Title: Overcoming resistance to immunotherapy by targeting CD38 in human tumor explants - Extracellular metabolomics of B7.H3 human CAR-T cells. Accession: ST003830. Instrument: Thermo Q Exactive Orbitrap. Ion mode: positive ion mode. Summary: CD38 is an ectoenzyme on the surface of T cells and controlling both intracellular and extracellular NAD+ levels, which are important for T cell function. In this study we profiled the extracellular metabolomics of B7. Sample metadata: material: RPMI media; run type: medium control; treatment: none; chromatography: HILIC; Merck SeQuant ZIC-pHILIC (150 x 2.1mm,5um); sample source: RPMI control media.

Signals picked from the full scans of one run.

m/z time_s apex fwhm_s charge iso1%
375.086 613 3.6e5 13 - -
292.103 614 2.6e6 15 1 11
188.053 614 1.7e6 16 - -
292.027 614 8.1e5 15 - -
172.072 614 7.8e5 12 - -
148.072 614 7.2e5 9 - -
279.155 614 5.0e5 17 - -
353.104 614 3.3e5 13 - -
263.135 615 2.5e6 13 1 8
275.135 615 1.7e6 14 - -
298.101 615 1.6e6 10 1 12
88.076 615 1.3e6 82 - -
210.035 615 1.1e6 15 - -
269.048 615 8.1e5 18 - -
383.084 615 6.6e5 12 - -
202.180 615 5.9e5 141 - -
291.119 617 3.4e6 5 - -
364.122 617 1.8e6 7 - -
273.108 617 1.7e6 8 - -
295.114 617 1.5e6 5 - -
242.077 617 1.4e6 5 - -
318.129 617 1.1e6 6 - -
173.092 617 9.3e5 5 - -
192.068 617 6.8e5 17 - -
361.103 617 5.7e5 14 - -
339.121 617 5.5e5 15 - -
259.093 617 5.2e5 12 - -
160.108 617 4.5e5 20 - -
125.038 617 4.4e5 74 - -
245.113 617 3.8e5 10 - -
270.045 618 2.7e6 18 - -
190.082 618 7.4e5 12 - -
314.075 618 5.5e5 10 - -
348.022 618 5.0e5 21 - -
166.079 619 1.6e6 22 - -
175.083 619 1.0e6 13 - -
167.068 619 1.0e6 21 - -
244.048 619 6.0e5 18 - -
166.014 619 5.5e5 24 - -
247.129 619 4.6e5 10 - -
392.288 619 4.0e5 267 - -
166.077 620 1.3e6 23 - -
166.015 620 4.5e5 22 - -
248.124 621 1.5e6 23 - -
190.108 621 1.3e6 74 - -
302.098 621 1.0e6 16 1 16
332.109 621 6.3e5 17 - -
912.666 621 5.6e5 12 - -
294.130 621 5.6e5 27 - -
166.129 621 4.8e5 16 - -
206.114 621 4.5e5 15 - -
320.035 621 4.4e5 17 - -
262.038 622 1.6e6 13 - -
360.150 622 1.2e6 23 1 17
503.923 622 3.5e5 7 - -
149.023 623 8.5e5 142 - -
74.097 623 8.0e5 122 - -
320.109 625 6.8e5 14 - -
235.057 625 4.9e5 17 - -
144.982 626 1.0e6 96 - -
255.009 626 5.8e5 13 - -
316.125 626 5.7e5 14 - -
214.083 626 3.2e5 23 - -
76.076 627 1.1e6 18 - -
303.082 627 6.7e5 12 - -
170.056 627 5.5e5 12 - -
188.067 627 4.1e5 12 - -
174.998 627 3.9e5 13 - -
132.066 628 3.1e6 13 - -
298.053 628 2.8e6 16 1 10
191.066 628 1.5e6 10 - -
210.061 628 1.0e6 16 - -
236.077 628 7.1e5 9 - -
254.087 628 5.2e5 8 - -
271.115 628 4.1e5 10 - -
284.197 628 3.5e5 27 - -
215.114 629 1.9e6 13 1 8
317.146 629 1.7e6 13 1 12
338.119 629 1.1e6 21 - -
192.050 629 7.7e5 13 - -
289.151 629 6.3e5 12 - -
247.092 629 5.5e5 24 - -
258.061 629 5.2e5 9 - -
109.101 629 4.9e5 119 - -
307.161 629 4.2e5 18 - -
303.130 629 3.4e5 14 - -
332.045 629 3.3e5 14 - -
275.087 630 1.5e6 16 - -
155.082 630 1.5e6 21 - -
423.104 630 5.7e5 8 - -
168.138 630 5.4e5 126 - -
212.056 630 4.8e5 18 - -
228.062 632 3.2e5 12 - -
231.098 633 1.7e6 15 1 12
284.995 633 9.8e5 12 - -
282.145 633 4.5e5 13 - -
172.108 633 3.6e5 17 - -
235.093 634 3.3e6 10 1 11
278.987 634 2.9e6 9 1 8
232.140 634 9.8e5 8 - -
304.027 634 8.2e5 9 - -
241.015 634 8.1e5 10 - -
371.058 634 4.8e5 7 - -
525.021 634 4.7e5 8 - -
503.023 634 4.3e5 7 - -
303.177 634 3.6e5 8 - -
855.936 634 3.5e5 17 - -
114.092 635 3.0e6 8 - -
120.011 635 1.9e6 9 - -
481.056 635 1.0e6 7 - -
74.024 635 9.7e5 9 - -
912.732 635 4.6e5 14 - -
151.984 636 2.2e6 10 - -
318.202 636 1.5e6 8 1 14
195.026 636 9.0e5 9 - -
153.999 636 6.6e5 10 - -
245.022 636 6.5e5 9 - -
166.098 636 4.3e5 87 - -
224.004 636 3.5e5 10 - -
122.027 637 1.8e6 28 - -
319.161 637 1.2e6 8 - -
285.021 637 8.5e5 9 - -
177.999 637 6.8e5 12 - -
257.125 637 4.7e5 12 - -
248.042 637 3.7e5 8 - -
196.010 637 3.2e5 10 - -
296.098 638 2.7e6 14 - -
278.087 638 2.5e6 14 1 10
293.098 638 2.2e6 9 1 9
295.114 638 1.0e6 5 - -
331.125 638 5.1e5 10 - -
206.066 638 4.5e5 14 - -
127.050 638 4.0e5 28 - -
351.104 640 5.8e5 7 - -
254.087 640 3.5e5 7 - -
262.103 641 9.0e5 12 - -
201.051 641 5.5e5 8 - -
678.865 641 3.2e5 5 - -
656.885 642 9.9e5 7 - -
276.155 642 5.0e5 14 - -
207.061 643 5.1e5 35 - -
112.039 644 1.3e6 12 - -
176.962 644 6.8e5 21 - -
300.984 644 6.2e5 15 - -
476.828 644 3.3e5 12 - -
273.108 645 2.0e6 6 - -
414.885 645 1.9e6 10 1 17
98.984 645 1.2e6 8 - -
400.901 645 1.2e6 10 - -
256.928 645 1.1e6 10 - -
140.011 645 5.4e5 9 - -
225.087 645 4.0e5 8 - -
134.045 647 3.2e6 5 - -
336.894 647 2.4e6 12 - -
250.092 647 2.4e6 6 - -
292.103 647 1.7e6 5 - -
294.118 647 1.6e6 7 - -
305.134 647 1.6e6 7 - -
259.092 647 1.6e6 9 - -
321.093 647 1.4e6 6 - -
173.092 647 1.4e6 5 - -
303.082 647 1.4e6 6 - -
232.082 647 1.4e6 6 - -
249.108 647 1.4e6 5 - -
131.053 647 1.4e6 6 - -
357.934 647 1.3e6 13 1 17
220.082 647 1.3e6 6 - -
176.103 647 1.3e6 5 - -
101.071 647 1.3e6 5 - -
245.113 647 9.9e5 7 - -
213.087 647 9.8e5 6 - -
282.118 647 9.8e5 7 - -
203.007 647 9.7e5 25 - -
88.039 647 8.8e5 5 - -
236.077 647 8.5e5 7 - -
328.124 647 8.0e5 7 - -
242.077 647 7.5e5 8 - -
142.948 647 7.4e5 28 - -
174.040 647 7.2e5 10 - -
274.092 647 7.2e5 6 - -
215.103 647 7.2e5 14 - -
326.145 647 7.0e5 8 - -
159.077 647 7.0e5 5 - -
264.108 647 6.8e5 8 - -
218.066 647 6.6e5 13 - -
238.092 647 6.4e5 7 - -
403.084 647 6.0e5 12 - -
242.066 647 6.0e5 13 - -
214.071 647 5.8e5 12 - -
233.113 647 5.5e5 15 - -
160.061 647 5.4e5 6 - -
241.082 647 5.1e5 8 - -
275.124 647 5.0e5 8 - -
190.071 647 5.0e5 16 - -
324.129 647 5.0e5 8 - -
87.055 647 4.8e5 6 - -
294.155 647 4.8e5 5 - -
172.061 647 4.6e5 23 - -
261.108 647 4.5e5 7 - -
327.140 647 4.4e5 24 - -
